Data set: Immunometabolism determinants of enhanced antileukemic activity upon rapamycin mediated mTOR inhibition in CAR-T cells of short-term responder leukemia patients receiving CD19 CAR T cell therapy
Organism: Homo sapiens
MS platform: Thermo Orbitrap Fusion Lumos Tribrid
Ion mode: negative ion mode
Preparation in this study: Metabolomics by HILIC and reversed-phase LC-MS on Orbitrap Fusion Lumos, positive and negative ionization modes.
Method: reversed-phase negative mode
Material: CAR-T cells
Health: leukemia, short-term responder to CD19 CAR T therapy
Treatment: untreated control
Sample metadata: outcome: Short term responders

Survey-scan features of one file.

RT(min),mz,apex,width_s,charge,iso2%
12.79,198.9824,1.3e5,6,-,-
12.80,353.1953,2.1e5,8,-,-
12.80,187.1340,2.0e5,4,-,-
12.80,595.0221,1.4e5,3,-,-
12.81,331.2491,4.5e5,5,-,-
12.81,213.0145,2.2e5,36,-,-
12.81,248.0799,2.0e5,54,-,-
12.81,313.0295,1.4e5,8,-,-
12.83,262.9946,7.4e5,70,-,-
12.83,235.0000,5.1e5,81,-,-
12.84,236.9792,6.1e5,6,-,-
12.84,349.0491,1.6e5,32,-,-
12.85,471.0475,1.3e5,4,-,-
12.86,317.0230,4.9e5,50,-,-
12.86,297.0168,3.9e5,63,-,-
12.86,252.9742,1.7e5,3,-,-
12.86,162.9824,1.6e5,10,-,-
12.86,323.0326,1.5e5,15,-,-
12.87,198.9989,3.1e5,46,-,-
12.87,313.2023,1.3e5,5,-,-
12.87,132.9910,1.3e5,5,-,-
12.87,555.0086,1.2e5,5,-,-
12.88,347.0332,3.6e5,61,-,-
12.88,281.0219,2.5e5,48,-,-
12.88,553.0325,1.4e5,6,-,-
12.89,209.1546,6.8e5,4,-,-
12.89,267.0062,6.7e5,64,-,-
12.89,261.0155,4.5e5,41,-,-
12.89,266.1511,4.2e5,37,-,-
12.89,277.0099,4.2e5,75,-,-
12.89,657.3905,3.8e5,10,-,-
12.89,309.0168,3.7e5,58,-,-
12.89,239.0596,2.7e5,3,-,-
12.89,223.0284,2.2e5,5,-,-
12.89,357.0358,2.0e5,66,-,-
12.89,333.0544,1.8e5,24,-,-
12.89,383.9820,1.8e5,2,-,-
12.89,231.1422,1.5e5,3,-,-
12.89,179.0126,1.3e5,4,-,-
12.89,333.0359,1.2e5,3,-,-
